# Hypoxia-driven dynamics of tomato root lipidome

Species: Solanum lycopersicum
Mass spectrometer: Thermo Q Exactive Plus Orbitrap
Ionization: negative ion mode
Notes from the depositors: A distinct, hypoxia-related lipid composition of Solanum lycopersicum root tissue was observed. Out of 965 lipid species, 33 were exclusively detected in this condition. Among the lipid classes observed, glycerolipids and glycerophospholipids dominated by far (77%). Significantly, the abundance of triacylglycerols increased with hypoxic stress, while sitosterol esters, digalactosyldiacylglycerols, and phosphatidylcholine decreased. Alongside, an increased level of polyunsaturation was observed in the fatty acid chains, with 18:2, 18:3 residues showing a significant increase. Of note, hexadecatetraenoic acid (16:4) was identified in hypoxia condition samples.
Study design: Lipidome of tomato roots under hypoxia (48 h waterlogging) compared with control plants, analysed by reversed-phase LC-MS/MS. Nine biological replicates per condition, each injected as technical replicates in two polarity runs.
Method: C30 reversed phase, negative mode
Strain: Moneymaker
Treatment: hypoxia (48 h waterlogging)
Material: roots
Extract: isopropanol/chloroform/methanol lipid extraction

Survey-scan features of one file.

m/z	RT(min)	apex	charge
206.9721	21.80	1.0e5	-
158.8921	21.80	6.7e4	-
886.6987	21.80	5.7e4	1
196.8538	21.80	5.6e4	-
112.9460	21.83	1.8e5	-
884.6383	21.83	1.6e5	1
912.6698	21.86	4.0e5	1
127.0386	21.86	8.8e4	-
146.9223	21.91	2.8e5	-
716.5970	21.91	1.0e5	-
680.6179	21.94	1.3e5	1
165.0398	21.94	9.9e4	-
134.8933	21.96	5.6e5	-
101.9323	21.96	4.3e5	1
112.9803	21.96	2.1e5	-
130.9277	21.96	2.1e5	-
136.8903	21.96	1.7e5	-
131.9143	21.96	1.6e5	-
134.9205	21.96	1.4e5	-
239.0594	21.96	1.3e5	-
228.9053	21.96	1.2e5	-
213.9101	21.96	1.2e5	-
128.9272	21.96	9.0e4	-
115.9596	21.96	8.3e4	-
135.8935	21.96	7.1e4	-
115.9233	21.96	7.0e4	-
116.9680	21.96	6.3e4	-
258.9006	21.99	5.6e5	-
133.9223	21.99	4.6e5	1
114.9327	21.99	4.3e5	-
142.9278	21.99	3.7e5	-
200.8581	21.99	2.8e5	-
160.9173	21.99	2.3e5	-
216.8532	21.99	1.5e5	-
118.9351	21.99	1.2e5	-
259.9006	21.99	1.2e5	-
303.8984	21.99	1.0e5	-
157.8999	21.99	9.4e4	-
199.8503	21.99	9.4e4	-
102.9305	21.99	9.3e4	-
101.9226	21.99	8.6e4	-
336.8556	21.99	8.4e4	-
160.9900	21.99	8.1e4	-
313.0784	21.99	6.9e4	-
334.8548	21.99	5.6e4	-
223.0279	21.99	5.3e4	-
158.9107	22.02	5.1e4	-
854.6276	22.10	1.0e5	-
112.9976	22.10	8.6e4	-
884.6840	22.15	3.0e5	1
843.6350	22.15	1.3e5	1
855.6351	22.21	2.3e5	1
138.0184	22.23	3.0e5	1
698.6303	22.25	1.8e5	1
751.6091	22.25	5.7e4	-
817.6201	22.25	5.6e4	-
766.6175	22.28	8.2e4	1
797.6146	22.28	5.3e4	-
134.8933	22.31	2.4e5	-
112.9799	22.31	2.2e5	-
112.9462	22.31	1.5e5	-
127.0387	22.31	1.1e5	-
258.9007	22.33	1.5e5	-
213.9101	22.33	1.1e5	-
407.1686	22.33	9.8e4	1
206.8826	22.33	8.5e4	-
210.9159	22.33	6.3e4	-
145.9255	22.33	6.1e4	-
197.9624	22.33	5.7e4	-
216.8790	22.36	2.5e5	-
112.9883	22.36	2.4e5	-
643.1783	22.36	1.9e5	-
187.8879	22.36	1.6e5	-
188.8870	22.36	1.2e5	-
552.2021	22.36	1.0e5	-
158.8920	22.36	1.0e5	-
161.8929	22.36	9.9e4	-
200.8581	22.36	8.9e4	-
583.1357	22.36	7.1e4	-
212.8489	22.36	6.5e4	-
336.8557	22.36	6.3e4	-
160.9344	22.36	6.2e4	-
916.7083	22.36	6.1e4	-
287.8661	22.36	5.9e4	-
206.8502	22.36	5.3e4	-
597.1884	22.39	3.7e5	1
219.8781	22.39	2.8e5	-
437.2055	22.39	2.3e5	1
114.9884	22.39	1.7e5	-
710.6304	22.39	9.5e4	1
332.8265	22.39	6.3e4	-
112.9906	22.39	5.1e4	-
112.9448	22.41	2.1e5	-
184.8889	22.41	1.2e5	-
127.0386	22.41	1.0e5	-
778.6181	22.41	9.4e4	-
112.9976	22.41	8.9e4	-
973.5460	22.41	5.6e4	1
224.8797	22.44	2.0e5	-
644.1806	22.44	9.4e4	-
158.9675	22.44	6.2e4	-
158.9087	22.44	5.4e4	-
551.1985	22.47	3.4e5	-
895.6668	22.47	7.2e4	-
226.9780	22.49	3.8e5	-
248.9602	22.49	1.3e5	-
888.6698	22.52	2.3e5	1
137.0232	22.52	1.7e5	-
112.9975	22.55	9.8e4	-
843.6355	22.57	4.2e5	1
884.6826	22.57	8.5e4	1
976.7375	22.60	2.8e5	1
146.9224	22.66	2.8e5	-
740.6412	22.66	2.6e5	1
854.6183	22.68	1.1e5	1
698.6305	22.68	1.1e5	1
961.5464	22.68	7.6e4	1
808.6287	22.71	1.4e5	1
336.8556	22.74	6.7e4	-
118.9228	22.76	3.0e5	-
916.7095	22.76	3.0e5	1
765.6245	22.76	2.5e5	1
112.9803	22.76	2.3e5	-
811.6309	22.76	1.9e5	-
221.8782	22.76	1.8e5	-
258.9006	22.76	1.5e5	-
407.1686	22.76	9.5e4	-
438.2091	22.76	5.7e4	-
134.8933	22.79	3.4e5	-
213.9101	22.79	1.1e5	-
136.8903	22.79	9.6e4	-
112.9894	22.79	9.1e4	-
186.8872	22.79	6.7e4	-
119.9229	22.79	5.2e4	-
100.9446	22.79	4.9e4	-
824.6078	22.82	5.3e5	1
114.9327	22.82	2.9e5	-
147.9200	22.82	2.0e5	-
160.9173	22.82	1.3e5	-
700.6020	22.82	1.1e5	1
664.6233	22.82	1.0e5	-
727.6207	22.82	7.6e4	-
192.8896	22.82	7.1e4	-
159.0394	22.82	5.8e4	-
115.9234	22.82	5.2e4	-
898.6540	22.87	2.8e5	1
869.6511	22.90	1.3e5	1
728.6415	22.92	1.6e5	1
842.6187	22.92	6.9e4	-
796.6280	22.92	5.9e4	1
881.6510	22.95	3.9e5	1
158.9812	22.95	5.7e4	-
261.9140	22.98	1.5e5	-
183.8970	22.98	6.9e4	-
341.2400	22.98	6.1e4	-
194.8825	22.98	4.9e4	-
226.9780	23.01	4.2e5	1
112.9802	23.01	2.1e5	-
113.0238	23.01	1.7e5	-
260.9162	23.01	6.8e4	-
165.0183	23.01	6.1e4	-
251.8852	23.01	5.8e4	-
416.2273	23.01	5.5e4	-
329.9015	23.01	5.3e4	-
138.0184	23.03	3.2e5	-
112.9457	23.03	2.1e5	-
176.9123	23.03	7.5e4	-
158.9676	23.03	5.4e4	-
884.6376	23.06	8.1e4	1
854.6184	23.06	5.4e4	1
231.9313	23.09	3.3e5	-
800.6174	23.09	3.3e5	1
740.6411	23.09	1.4e5	1
808.6283	23.09	1.3e5	1
112.9447	23.11	1.8e5	-
239.0594	23.11	1.8e5	-
165.0399	23.11	9.0e4	-
112.9975	23.11	9.0e4	-
551.1985	23.14	2.7e5	-
248.9602	23.14	1.6e5	-
313.0785	23.14	9.5e4	-
101.6335	23.14	9.0e4	-
223.0279	23.14	6.1e4	-
101.7450	23.14	5.2e4	-
112.9801	23.22	2.0e5	-
990.7535	23.24	7.4e4	1
288.8650	23.24	5.2e4	-
158.8919	23.27	5.7e4	-
989.7297	23.27	5.0e4	-
843.6353	23.29	9.0e4	1
113.0231	23.32	3.0e5	-
895.6668	23.32	1.2e5	1
900.7141	23.32	1.1e5	1
826.6318	23.35	1.3e5	1
147.9200	23.37	1.9e5	-
644.1804	23.37	7.8e4	1
189.8882	23.37	6.7e4	-
158.9812	23.37	6.4e4	-
203.8830	23.37	6.0e4	-
210.9159	23.37	6.0e4	-
808.6123	23.37	5.7e4	-
694.6354	23.40	2.6e5	1
134.8934	23.40	2.6e5	-
100.9245	23.40	2.3e5	-
156.8937	23.40	1.6e5	-
930.7251	23.40	1.2e5	1
158.8921	23.40	8.5e4	-
118.9351	23.40	8.3e4	-
134.9205	23.40	8.3e4	-
102.9305	23.40	7.0e4	-
290.8657	23.40	6.6e4	-
158.9678	23.40	6.1e4	-
198.9410	23.40	5.6e4	-
204.8819	23.40	5.4e4	-
343.8524	23.40	5.4e4	-
145.0494	23.43	4.6e5	-
222.8777	23.43	4.5e5	-
340.2362	23.43	4.2e5	-
220.8769	23.43	2.9e5	-
668.6201	23.43	2.2e5	1
224.8797	23.43	1.9e5	-
190.8875	23.43	1.8e5	-
218.8774	23.43	1.7e5	-
159.8928	23.43	1.6e5	-
258.9007	23.43	1.5e5	-
180.9723	23.43	1.2e5	-
643.1784	23.43	1.1e5	-
188.8870	23.43	1.1e5	-
184.8889	23.43	1.1e5	-
213.9100	23.43	1.0e5	-
112.9975	23.43	1.0e5	-
164.8944	23.43	9.7e4	-
251.8852	23.43	9.1e4	-
136.8904	23.43	8.6e4	-
200.8581	23.43	8.2e4	-
336.8557	23.43	7.1e4	-
236.9298	23.43	7.0e4	-
197.9624	23.43	6.6e4	-
180.8831	23.43	6.2e4	-
329.9016	23.43	5.9e4	-
332.8267	23.43	5.8e4	-
340.8594	23.43	5.7e4	-
233.9302	23.43	5.6e4	-
115.9236	23.43	5.5e4	-
185.1175	23.43	5.5e4	-
334.8550	23.43	5.3e4	-
333.8560	23.43	5.1e4	-
112.9804	23.45	1.9e5	-
792.6334	23.45	9.9e4	1
838.6319	23.48	3.0e5	1
724.6461	23.48	2.6e5	1
112.9809	23.48	1.3e5	-
158.9770	23.54	6.8e4	-
112.9976	23.61	7.9e4	-
883.6666	23.62	3.3e5	1
898.6987	23.62	1.6e5	1
845.6509	23.62	6.1e4	1
952.7369	23.63	7.4e4	1
127.0387	23.68	8.3e4	-
894.6202	23.70	6.1e4	-
975.5625	23.72	1.1e5	1
127.0387	23.72	9.9e4	-
974.5631	23.74	5.9e4	-
371.2237	23.78	1.1e5	-
112.9973	23.78	7.0e4	-
383.2592	23.80	3.9e5	-
112.9449	23.80	1.7e5	-
780.6334	23.80	1.6e5	1
699.5929	23.80	6.0e4	1
597.1885	23.83	2.4e5	1
644.1804	23.83	5.6e4	-
287.8660	23.83	5.3e4	-
145.0494	23.86	4.5e5	-
113.9248	23.86	3.4e5	-
551.1985	23.86	2.3e5	-
353.2122	23.86	1.1e5	1
118.9351	23.86	8.0e4	-
912.6698	23.86	7.8e4	1
341.2401	23.86	5.6e4	-
204.8819	23.86	5.2e4	-
483.1954	23.86	5.0e4	-
978.7546	23.86	5.0e4	1
145.9224	23.88	4.8e5	1
159.9778	23.88	2.6e5	-
134.8933	23.88	2.4e5	-
114.9326	23.88	2.4e5	-
130.9277	23.88	1.2e5	-
136.8904	23.88	8.8e4	-
134.9205	23.88	8.1e4	-
127.0024	23.88	5.7e4	-
231.9313	23.91	3.1e5	-
160.9727	23.91	2.7e5	-
792.6335	23.91	2.1e5	1
415.2238	23.91	2.0e5	1
871.6669	23.91	1.8e5	-
838.6234	23.91	1.4e5	1
156.8937	23.91	1.3e5	-
643.1784	23.91	1.1e5	-
158.8920	23.91	7.8e4	-
158.9674	23.91	5.6e4	-
210.8482	23.91	5.5e4	-
156.9799	23.94	4.2e5	-
384.2626	23.94	1.2e5	-
131.9143	23.94	1.1e5	-
192.8895	23.94	6.2e4	-
100.9446	23.94	5.6e4	-
160.9900	23.94	5.5e4	-
190.8875	23.97	1.8e5	-
145.9300	23.97	1.7e5	-
187.8879	23.97	1.2e5	-
845.6505	23.97	1.1e5	-
112.9788	23.97	1.0e5	-
155.0703	23.97	7.5e4	-
206.8826	23.97	6.0e4	-
288.8649	23.97	5.8e4	-
198.9410	23.97	5.6e4	-
336.8555	23.97	5.2e4	-
158.9685	23.97	5.2e4	-
158.9812	23.97	5.1e4	-
133.9223	23.99	2.8e5	1
219.8781	23.99	2.7e5	-
216.8790	23.99	2.7e5	-
112.9800	23.99	2.3e5	-
218.8774	23.99	1.8e5	-
342.8548	23.99	1.5e5	-
159.8928	23.99	1.4e5	-
258.9007	23.99	1.2e5	-
213.9101	23.99	1.1e5	-
112.9974	23.99	1.0e5	-
161.8929	23.99	1.0e5	-
260.9161	23.99	9.6e4	-
407.1686	23.99	9.2e4	-
160.9782	23.99	9.2e4	-
183.8970	23.99	8.4e4	-
189.8881	23.99	8.3e4	-
206.9720	23.99	8.1e4	-
677.5508	23.99	7.9e4	-
186.8872	23.99	7.6e4	-
271.0160	23.99	7.4e4	-
236.9299	23.99	7.2e4	-
173.9252	23.99	7.1e4	-
128.9272	23.99	6.9e4	-
102.9305	23.99	6.3e4	-
200.8581	23.99	6.1e4	-
176.9123	23.99	5.9e4	-
101.9226	23.99	5.8e4	-
940.7001	23.99	5.7e4	1
209.8492	23.99	5.2e4	-
170.8323	23.99	5.0e4	-
333.8559	23.99	4.9e4	-
222.8777	24.02	4.5e5	-
220.8769	24.02	2.9e5	-
248.9602	24.02	2.8e5	-
118.9228	24.02	2.8e5	-
189.9203	24.02	2.7e5	-
162.8923	24.02	2.1e5	-
100.9245	24.02	2.1e5	-
142.9278	24.02	2.1e5	-
112.9874	24.02	2.0e5	-
437.2055	24.02	1.9e5	1
112.9443	24.02	1.8e5	-
221.8782	24.02	1.6e5	-
261.9140	24.02	1.5e5	-
160.8916	24.02	1.5e5	-
341.8572	24.02	1.3e5	-
251.8851	24.02	7.3e4	-
210.9159	24.02	7.1e4	-
299.9190	24.02	6.4e4	-
180.8831	24.02	5.8e4	-
340.8594	24.02	5.7e4	-
319.8726	24.02	5.6e4	-
157.8999	24.02	5.6e4	-
101.9400	24.02	5.4e4	-
329.9015	24.02	5.1e4	-
113.0229	24.05	2.8e5	-
101.9323	24.05	2.5e5	-
112.9882	24.05	2.1e5	-
224.8797	24.05	1.9e5	-
180.9723	24.05	1.3e5	-
188.8870	24.05	1.1e5	-
184.8889	24.05	1.1e5	-
160.9172	24.05	1.0e5	-
112.9894	24.05	9.6e4	-
552.2021	24.05	7.6e4	-
290.8656	24.05	7.4e4	-
197.9624	24.05	7.3e4	-
124.9900	24.05	7.2e4	-
332.8265	24.05	7.0e4	-
233.9302	24.05	6.7e4	-
212.8490	24.05	6.6e4	-
294.9502	24.05	6.2e4	-
203.8830	24.05	5.2e4	-
284.8670	24.05	5.1e4	-
113.0240	24.07	1.4e5	-
814.6330	24.07	1.1e5	1
228.9053	24.07	8.5e4	-
164.8944	24.07	8.2e4	-
682.6356	24.07	5.0e4	-
201.9401	24.07	5.0e4	-
754.6565	24.10	4.6e5	1
